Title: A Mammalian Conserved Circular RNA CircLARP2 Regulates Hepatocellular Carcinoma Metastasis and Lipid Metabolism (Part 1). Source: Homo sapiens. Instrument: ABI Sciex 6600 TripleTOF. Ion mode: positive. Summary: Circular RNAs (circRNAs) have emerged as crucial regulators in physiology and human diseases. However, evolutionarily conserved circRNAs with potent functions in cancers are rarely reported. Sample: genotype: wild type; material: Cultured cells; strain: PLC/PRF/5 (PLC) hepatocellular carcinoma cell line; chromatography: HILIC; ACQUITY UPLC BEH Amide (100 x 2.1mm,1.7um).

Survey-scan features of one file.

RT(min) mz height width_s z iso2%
2.05 367.2837 1.7e6 11 - -
2.05 503.3407 1.5e6 6 - -
2.05 363.0975 1.3e6 6 1 -
2.06 376.3179 2.1e6 10 1 -
2.08 502.2898 3.1e6 9 1 -
2.08 524.2713 1.9e6 10 1 -
2.09 352.3201 2.4e6 9 1 -
2.09 374.3026 1.5e6 9 - -
2.13 570.4564 5.1e6 10 1 8
2.13 502.3263 2.5e6 8 - -
2.13 497.1932 1.6e6 7 - -
2.13 498.2014 1.6e6 6 1 -
2.13 372.3465 1.6e6 11 1 -
2.13 268.2993 1.4e6 8 - -
2.14 389.2676 1.5e7 10 1 4
2.14 529.3561 1.2e7 9 1 -
2.14 360.3616 1.2e7 9 1 4
2.14 526.4303 5.6e6 7 1 -
2.14 835.5311 5.0e6 5 1 -
2.14 666.4325 3.3e6 8 1 -
2.14 510.3546 3.2e6 17 1 -
2.14 312.3253 2.7e6 16 - -
2.14 548.3700 2.4e6 8 1 -
2.14 408.2936 2.1e6 8 1 -
2.14 496.1866 1.4e6 8 - -
2.14 344.3516 1.4e6 7 1 -
2.18 398.2616 2.3e6 9 1 -
2.18 328.3204 1.8e6 7 1 -
2.18 414.2563 1.6e6 6 1 -
2.18 310.3097 1.3e6 7 1 -
2.20 506.3598 6.9e6 10 1 4
2.20 482.3601 6.3e6 9 1 6
2.20 482.4040 3.1e6 9 1 6
2.24 263.2364 5.8e6 8 1 -
2.24 364.2151 4.6e6 9 1 -
2.24 245.2260 2.0e6 8 1 -
2.24 559.5187 1.5e6 7 - -
2.26 438.2971 1.2e7 9 1 4
2.26 302.2448 5.5e6 9 1 -
2.26 482.2612 1.9e6 8 1 -
2.28 460.2792 2.2e6 8 1 -
2.31 508.3758 5.9e6 9 1 5
2.33 536.3703 1.9e6 9 1 -
2.33 716.5507 1.5e6 9 1 10
2.33 465.3165 1.4e6 7 1 -
2.38 464.3131 4.4e6 9 - -
2.38 650.4380 3.5e6 14 1 9
2.38 430.2340 2.8e6 9 1 8
2.38 226.1461 2.6e6 8 - -
2.38 429.2258 2.2e6 9 - -
2.38 672.5245 1.5e6 12 1 9
2.40 211.1226 1.2e6 8 1 -
2.43 446.4198 4.4e6 9 1 5
2.43 309.3257 2.3e6 10 1 -
2.43 428.2182 2.1e6 9 - -
2.45 534.4510 3.1e6 9 1 7
2.45 628.4982 1.6e6 14 1 9
2.49 354.3360 2.1e6 10 1 -
2.51 424.3751 2.7e6 10 1 -
2.51 584.4721 1.8e6 11 1 8
2.51 676.4534 1.4e6 17 1 -
2.56 300.2891 2.7e6 9 1 -
2.56 540.4461 2.2e6 10 1 -
2.56 435.3937 1.9e6 9 1 -
2.56 512.3363 1.4e6 11 1 -
2.56 319.1898 1.3e6 12 1 -
2.61 415.0417 1.2e7 9 1 59
2.61 387.2667 8.2e6 10 1 -
2.61 288.9213 2.2e6 53 - -
2.63 428.3726 4.7e6 8 1 5
2.63 737.4543 3.1e6 11 1 13
2.63 330.2455 2.4e6 11 1 -
2.63 308.0430 1.7e6 9 1 48
2.63 496.4200 1.4e6 12 1 -
2.68 546.3521 4.3e6 9 1 5
2.68 427.3022 2.9e6 6 1 -
2.70 326.3048 4.9e6 7 1 -
2.72 314.3411 3.3e6 9 1 -
2.72 348.2867 1.9e6 7 1 -
2.77 550.3858 5.5e6 11 1 7
2.77 376.3179 5.2e6 8 1 -
2.77 297.2894 3.3e6 7 1 -
2.77 489.2604 2.7e6 7 1 6
2.77 381.2417 2.3e6 8 1 -
2.77 413.2823 2.1e6 9 - -
2.77 511.5190 1.3e6 6 1 -
2.82 482.3233 7.1e6 10 1 4
2.82 298.3462 2.1e6 8 1 -
2.82 504.3050 1.8e6 10 1 -
2.82 526.2872 1.3e6 8 1 -
2.93 304.2603 1.1e7 11 1 2
2.93 407.2571 9.7e6 8 1 -
2.93 361.2518 1.6e6 6 1 -
2.93 928.7729 1.4e6 8 1 28
2.95 647.5019 1.2e7 8 1 9
2.95 265.2520 1.1e7 9 1 2
2.95 366.2308 1.0e7 8 1 -
2.95 582.5231 4.3e6 6 2 -
2.95 426.2879 3.2e6 8 1 -
2.95 637.4733 2.4e6 7 1 31
